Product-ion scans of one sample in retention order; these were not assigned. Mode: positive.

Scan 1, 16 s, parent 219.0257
86.0938 7
104.1079 81
135.9762 5
149.9912 12
150.9919 11
156.8849 60
158.8815 8
219.0269 100

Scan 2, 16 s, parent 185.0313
86.0967 31
104.1017 6
124.9366 15
124.9997 46
126.0213 6
126.0564 8
167.0171 23
167.8481 10
180.0391 8
185.0307 100

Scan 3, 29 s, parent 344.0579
119.0323 6
136.0610 49
152.0301 11
165.0662 6
170.0433 10
184.0719 8
215.0116 8
315.0416 7
317.0074 9
344.0596 100

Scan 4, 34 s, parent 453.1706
132.1009 73
137.0441 16
212.0529 18
240.0514 17
258.0596 27
276.0700 19
286.0558 17
304.0625 32
322.0777 100
323.0768 13

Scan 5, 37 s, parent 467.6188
130.0478 34
148.0577 47
177.0320 32
194.0443 48
231.0442 55
276.0725 31
304.0659 59
307.0842 44
322.0760 100
394.0077 32

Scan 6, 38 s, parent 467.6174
130.0502 26
177.0318 25
194.0444 31
231.0412 70
240.0491 28
258.0597 29
276.0709 39
304.0652 50
322.0770 100
355.0733 31

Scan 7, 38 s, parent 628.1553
130.0478 29
148.0603 69
158.0432 23
212.0535 24
231.0430 29
258.0609 14
305.0970 100
322.0757 75
323.0824 20
613.1566 46

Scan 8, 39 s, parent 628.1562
130.0506 30
148.0590 73
158.0441 29
231.0445 19
305.0959 90
322.0744 100
323.0763 20
327.0800 34
613.1592 80
614.1547 21

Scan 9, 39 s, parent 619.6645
136.0592 29
148.0585 100
177.0301 30
231.0485 29
304.0664 27
305.0969 76
322.0786 46
355.0683 19
613.1638 76
614.1617 24

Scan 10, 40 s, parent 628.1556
130.0480 22
148.0602 84
231.0421 33
286.0569 22
305.0968 100
322.0804 57
327.0797 63
355.0754 27
613.1592 84
614.1573 29

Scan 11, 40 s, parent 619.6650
130.0464 25
148.0588 76
231.0398 21
305.0973 74
322.0744 58
409.0763 21
613.1544 100
614.1497 31
615.1546 23
616.1642 27

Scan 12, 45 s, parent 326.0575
124.0083 54
130.0495 74
136.0390 52
145.0583 69
168.0676 56
223.0319 56
239.0245 54
257.0762 100
277.9645 56
281.0338 59

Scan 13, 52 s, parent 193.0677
132.9557 21
134.0261 9
136.0608 55
137.0572 10
146.0589 12
150.9696 18
165.0032 8
168.9750 7
170.0643 100
193.0678 34

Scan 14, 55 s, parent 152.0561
88.9514 8
98.9762 8
100.9436 8
116.9835 8
128.0183 14
131.0018 6
134.0593 7
135.0269 12
138.0088 9
152.0543 100

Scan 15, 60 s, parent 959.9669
137.0440 22
269.0810 12
291.0696 16
375.9294 12
421.0078 15
440.9346 15
624.3958 12
651.0757 13
957.9827 13
959.9702 100

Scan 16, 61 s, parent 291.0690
133.9062 11
136.0741 9
142.9499 14
159.0272 100
184.0205 13
207.9213 9
227.1999 13
235.1621 15
244.0882 10
251.1930 9

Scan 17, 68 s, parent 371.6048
84.0439 78
130.0523 65
137.0417 34
166.0821 26
177.0342 65
179.0488 34
208.9746 45
231.0409 30
257.0824 30
307.0875 100

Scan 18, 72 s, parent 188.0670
90.9489 8
97.9679 10
116.9874 14
124.0247 9
141.0086 8
141.9539 12
159.9326 7
159.9651 28
183.0107 9
188.0661 100

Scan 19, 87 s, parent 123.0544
98.9896 11
110.5045 11
123.0553 100

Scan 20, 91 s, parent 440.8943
85.0840 9
129.1016 20
136.0593 8
152.0587 21
215.0911 9
417.2630 9
434.8795 13
438.8939 12
439.2312 33
440.8937 100

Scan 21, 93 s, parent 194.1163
86.0963 27
91.0577 14
105.0716 14
129.9597 9
132.9554 16
135.0413 15
147.9543 11
148.9761 12
171.9905 15
194.1192 100

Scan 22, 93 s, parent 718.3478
136.0621 10
237.0762 7
252.0725 100
280.0201 6
327.1433 8
387.9918 8
413.2140 7
464.0773 67
465.0813 14
718.3497 37

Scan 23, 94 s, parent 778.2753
187.0693 22
241.0814 27
243.1109 28
252.0703 38
259.0883 30
388.1338 21
464.0729 23
502.1716 23
694.0031 26
778.2772 100

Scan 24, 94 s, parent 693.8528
102.0515 13
127.0471 13
129.1114 16
136.0615 23
191.1193 15
252.0697 18
464.0825 17
498.3043 14
685.8494 34
693.8545 100

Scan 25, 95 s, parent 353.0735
97.0278 100
112.0497 15
182.0817 18
223.0315 13
227.0629 15
301.0869 14
310.9303 15
348.1333 14
351.1111 16
351.4167 13

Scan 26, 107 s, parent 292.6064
84.0428 72
86.0962 89
112.0877 54
129.1011 76
130.0521 100
177.0272 55
261.1249 91
284.0895 54
289.1516 93
291.1061 58

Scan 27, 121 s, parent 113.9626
90.9433 12
100.9436 23
113.9616 100

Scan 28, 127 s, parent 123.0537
80.0478 4
90.9444 7
111.0140 10
113.9642 30
114.9620 5
123.0536 100

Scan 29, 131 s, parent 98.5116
87.0022 100
90.9480 43
95.9877 17
96.0088 68

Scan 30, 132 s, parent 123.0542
80.9781 7
113.9643 11
117.9592 4
123.0543 100

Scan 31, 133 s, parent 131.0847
86.0961 8
88.9494 9
102.0905 6
103.0535 19
104.9789 5
113.9551 7
115.9680 6
116.0593 9
117.0596 5
131.0855 100

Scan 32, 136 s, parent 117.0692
115.0546 17
117.0686 100

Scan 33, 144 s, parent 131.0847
84.0425 10
86.0953 32
92.0348 5
113.9614 7
114.0662 8
115.0548 15
116.0623 16
119.0171 9
129.0679 11
131.0845 100

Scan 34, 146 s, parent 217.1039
100.9812 6
132.9496 8
132.9691 7
135.9231 6
155.9731 14
173.9775 7
188.1208 8
196.9722 10
198.1512 12
217.1042 100

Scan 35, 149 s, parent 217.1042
83.0485 11
84.0427 7
127.9752 11
131.0027 6
132.9580 8
148.9867 6
174.9792 6
192.9917 11
198.0412 8
217.1021 100

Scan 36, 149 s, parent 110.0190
87.0046 46
96.0082 100
97.8641 10
98.0138 15
99.0116 14
99.9379 11
106.0136 14
107.0222 15

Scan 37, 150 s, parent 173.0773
119.0362 11
126.9304 12
127.0740 17
131.9309 21
149.9338 11
150.9417 8
150.9675 11
155.9739 13
161.0491 12
173.0800 100

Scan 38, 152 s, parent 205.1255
85.0269 7
144.9576 7
145.1056 11
163.1193 7
168.0612 7
187.1156 30
188.0701 6
188.1194 7
198.9767 10
205.1259 100

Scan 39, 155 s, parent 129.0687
82.0635 5
85.0584 6
129.0681 100

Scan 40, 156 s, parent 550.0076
115.9596 26
131.0848 17
133.9675 32
246.9204 18
418.1656 15
486.5241 15
526.5042 33
526.9929 100
531.5047 27
546.7461 18

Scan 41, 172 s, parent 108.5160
82.9953 11
86.5062 13
96.0098 19
97.5107 33
98.5114 100
105.0159 10

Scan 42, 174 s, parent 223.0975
135.0441 28
149.0232 100
163.0345 10
165.0504 12
178.1209 11
181.1180 10
182.9473 22
182.9831 10
191.8718 15
192.1096 12

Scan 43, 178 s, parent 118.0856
76.9319 9
118.0860 100

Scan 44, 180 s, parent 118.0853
85.9460 5
118.0849 100

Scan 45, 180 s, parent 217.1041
115.9570 8
131.8839 8
151.9358 13
173.9779 5
174.9723 6
192.8844 5
192.9815 6
193.0236 7
210.9960 5
217.1042 100

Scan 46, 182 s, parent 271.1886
138.0444 8
160.0276 8
173.9409 8
177.1662 7
186.9769 8
188.8691 7
252.2008 7
252.9076 9
255.1535 7
271.1871 100

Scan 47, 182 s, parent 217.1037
81.0309 8
131.9735 7
132.9602 8
150.9869 8
153.9388 9
173.9838 6
183.0121 9
191.9977 7
194.9763 8
217.1037 100

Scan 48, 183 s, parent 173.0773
115.0534 7
130.1584 7
132.9725 9
147.1081 8
149.9104 6
149.9398 17
150.0180 8
151.9415 9
167.9461 9
173.0773 100

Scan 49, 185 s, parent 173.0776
129.1038 8
131.9291 22
140.0206 10
149.9409 18
149.9607 7
154.9640 12
156.0622 8
165.9715 9
168.9781 12
173.0762 100

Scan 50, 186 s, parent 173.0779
131.9289 34
138.9714 9
149.9558 7
150.0172 8
158.1053 10
173.0796 100

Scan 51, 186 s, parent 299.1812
113.9641 7
132.0894 5
151.0742 6
165.1649 8
169.1050 5
194.0834 5
207.1704 11
269.0079 5
285.1880 6
299.1809 100

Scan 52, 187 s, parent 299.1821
109.1029 9
115.0692 5
189.1640 7
216.1240 6
225.1911 5
230.0016 7
241.0200 6
281.2900 5
285.1896 14
299.1817 100

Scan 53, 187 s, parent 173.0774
93.0201 7
113.0745 6
117.0736 7
123.1176 7
131.9336 12
142.9584 4
149.9379 20
167.9451 4
167.9654 5
173.0778 100

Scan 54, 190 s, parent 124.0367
80.0461 92
90.0022 97
105.0399 94
106.0298 50
113.9635 100
115.9625 61
124.0390 72

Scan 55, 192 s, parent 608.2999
136.0604 19
179.0481 25
187.1101 14
233.0551 18
301.2104 43
308.0958 25
358.2154 18
479.2649 18
526.3140 15
608.2950 100

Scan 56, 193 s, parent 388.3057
83.0869 4
85.0280 35
121.1058 5
145.0468 8
149.0138 4
209.1916 4
212.1329 3
287.1055 4
368.6620 6
388.3070 100

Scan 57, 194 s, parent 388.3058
81.0710 5
85.0286 11
132.8812 4
145.0480 8
209.1937 7
240.2661 4
274.0153 4
321.2328 5
371.2545 4
388.3037 100

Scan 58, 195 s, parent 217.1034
98.9749 8
102.9908 8
137.1322 6
150.9659 6
151.9443 9
193.0931 7
195.0145 7
199.0806 8
215.0866 8
217.1039 100

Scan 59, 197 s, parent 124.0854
80.0470 58
102.9492 68
113.9644 62
124.0839 100

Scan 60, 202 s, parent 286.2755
152.0419 7
163.0267 6
175.1525 7
186.9941 8
187.1488 6
201.0428 9
249.0652 6
268.2606 100
269.2664 29
286.2716 67

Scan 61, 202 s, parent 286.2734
86.0579 7
137.9178 7
149.0145 7
167.1161 9
191.1096 6
244.9759 9
268.2647 59
269.2361 8
274.9980 7
286.2746 100

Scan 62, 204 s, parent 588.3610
216.0935 14
234.1059 20
268.2253 27
304.1082 17
321.1438 15
465.3052 42
483.3209 28
570.3479 34
571.3670 23
588.3619 100

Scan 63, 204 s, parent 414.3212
85.0290 11
119.0843 35
133.0874 8
135.0796 24
144.1036 7
145.0439 9
355.2195 13
393.0930 8
406.2184 9
414.3197 100

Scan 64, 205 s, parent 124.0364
80.0486 45
99.9460 60
124.0392 100

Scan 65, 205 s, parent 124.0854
84.9597 27
116.9720 24
117.9588 19
124.0873 100

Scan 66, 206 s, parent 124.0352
81.9367 11
84.9601 7
108.9630 22
124.0367 100

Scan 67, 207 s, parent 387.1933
107.0865 16
129.0677 15
135.1185 17
175.0140 53
191.0346 14
231.0791 27
253.0779 14
331.1272 52
332.1205 18
387.1935 100

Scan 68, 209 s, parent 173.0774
85.9414 7
91.0535 5
119.0861 4
131.9288 5
144.1290 8
149.9360 12
155.0492 7
173.0768 100

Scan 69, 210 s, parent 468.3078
122.0474 8
125.0008 8
166.0697 7
184.0346 7
184.0730 100
219.1198 7
315.0676 7
328.8591 7
400.7394 8
468.3116 68

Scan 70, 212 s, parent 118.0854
117.0672 8
117.9556 9
118.0632 5
118.0862 100

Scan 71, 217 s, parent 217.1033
107.0493 8
116.9871 10
132.9571 7
133.9250 8
159.0063 7
173.9810 8
174.9791 13
212.0021 9
215.0949 8
217.1039 100

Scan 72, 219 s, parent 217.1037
129.0694 8
135.9237 7
151.9302 8
163.0563 10
173.9752 7
174.8255 11
174.9516 8
208.0622 8
212.9494 7
217.1029 100

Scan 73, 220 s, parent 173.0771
131.9282 12
141.0423 9
151.9383 4
154.8960 7
154.9702 6
155.9491 3
173.0769 100

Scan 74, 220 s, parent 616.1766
179.0466 9
255.0972 11
366.9429 9
498.1491 46
499.1577 13
557.1669 35
558.1670 17
597.3848 9
614.1823 10
616.1740 100

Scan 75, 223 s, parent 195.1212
89.0554 47
132.9577 53
133.0940 100
135.0408 49
136.8830 40
155.9736 70
171.0515 60

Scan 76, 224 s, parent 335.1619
235.0221 8
239.0594 13
240.8510 12
241.1121 9
248.0464 13
275.1204 9
279.2035 8
319.2822 10
333.2005 8
335.1598 100

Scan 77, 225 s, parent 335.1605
135.0134 6
199.1299 13
251.0498 6
253.0069 7
266.0297 7
274.8871 6
278.3463 14
296.9836 8
319.2886 9
335.1594 100

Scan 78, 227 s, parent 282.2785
80.9477 11
83.0843 10
94.0719 8
137.0943 10
139.0051 8
150.9923 11
171.1053 8
205.0109 8
263.2510 11
282.2807 100

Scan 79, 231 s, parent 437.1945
104.1073 8
110.9752 8
172.9524 11
222.0305 8
322.0020 9
354.1116 12
365.7403 8
415.2218 12
416.0506 8
437.1924 100

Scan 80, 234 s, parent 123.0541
79.0547 6
80.0505 10
97.0767 10
113.9629 20
123.0540 100

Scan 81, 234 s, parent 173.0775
90.9463 17
117.0697 9
126.9740 7
131.9288 10
132.9543 8
133.9259 7
143.9749 10
157.0846 8
163.9688 10
173.0791 100

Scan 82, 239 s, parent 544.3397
124.9990 6
184.0389 3
184.0730 100
185.0765 8
421.0105 3
498.4910 8
499.0010 3
507.4980 12
510.0024 4
544.3417 92

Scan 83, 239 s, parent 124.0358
112.9544 36
115.9662 22
116.9695 14
124.0389 100

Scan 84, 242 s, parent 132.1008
86.0357 11
86.0947 100
113.9683 13
115.9601 12
132.0987 46

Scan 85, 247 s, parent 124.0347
123.0554 100
124.0373 9
124.0582 11
124.0785 6

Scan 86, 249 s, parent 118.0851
85.9456 10
118.0863 100

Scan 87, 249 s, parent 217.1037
129.9825 9
151.9405 7
158.0947 10
173.9882 9
174.0085 6
192.9473 12
192.9624 18
195.0023 11
212.0800 10
217.1039 100

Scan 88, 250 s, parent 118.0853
115.5450 9
118.0851 100

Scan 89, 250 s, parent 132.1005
86.0954 58
90.9468 8
111.0213 13
115.9647 13
132.0997 100

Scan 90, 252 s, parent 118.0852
76.9336 11
98.0177 22
118.0845 100

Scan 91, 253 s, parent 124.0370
102.9454 51
113.9623 92
124.0400 100

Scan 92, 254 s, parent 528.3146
119.0857 11
142.0255 27
173.0583 11
215.1499 15
356.2909 13
366.7704 11
387.2908 60
516.0904 13
519.6190 10
528.3107 100

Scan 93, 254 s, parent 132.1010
86.0978 43
90.0533 10
93.0153 12
93.1142 5
102.9435 8
106.0176 11
108.0375 11
132.0992 100

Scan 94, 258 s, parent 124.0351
80.0478 80
116.9648 24
124.0373 100

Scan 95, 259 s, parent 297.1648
109.0973 35
184.0753 38
239.2345 43
252.9539 41
256.0027 85
258.1577 42
274.0139 59
277.1594 100
284.1400 42
294.1433 37

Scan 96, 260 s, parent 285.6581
123.0562 59
158.0211 64
161.0985 36
163.9783 38
184.0760 43
195.0181 54
198.9730 48
210.0777 43
275.0033 46
277.1515 100

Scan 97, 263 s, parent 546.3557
104.1081 45
106.0471 12
115.9583 13
124.9985 10
146.9792 21
152.0905 11
184.0722 77
339.2903 20
544.3435 76
546.3582 100

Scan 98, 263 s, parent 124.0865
123.0550 100
123.0960 5
123.9638 8
124.0375 21
124.0582 9
124.0896 37

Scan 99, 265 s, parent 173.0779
82.9396 11
87.0396 8
98.9840 14
109.1005 9
117.0174 7
131.9528 12
141.0323 10
150.9697 12
154.9471 8
173.0761 100

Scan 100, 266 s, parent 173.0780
117.0706 8
130.9664 10
131.9287 9
133.1634 6
155.9717 11
173.0764 100

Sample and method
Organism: Mus musculus
Mass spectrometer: Bruker impact HD (Q-TOF)
Sample: time: embryonic day 15.5
Title: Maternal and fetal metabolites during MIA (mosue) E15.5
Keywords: pregnancy, microbiome, fetomaternal, E15.5
Accession: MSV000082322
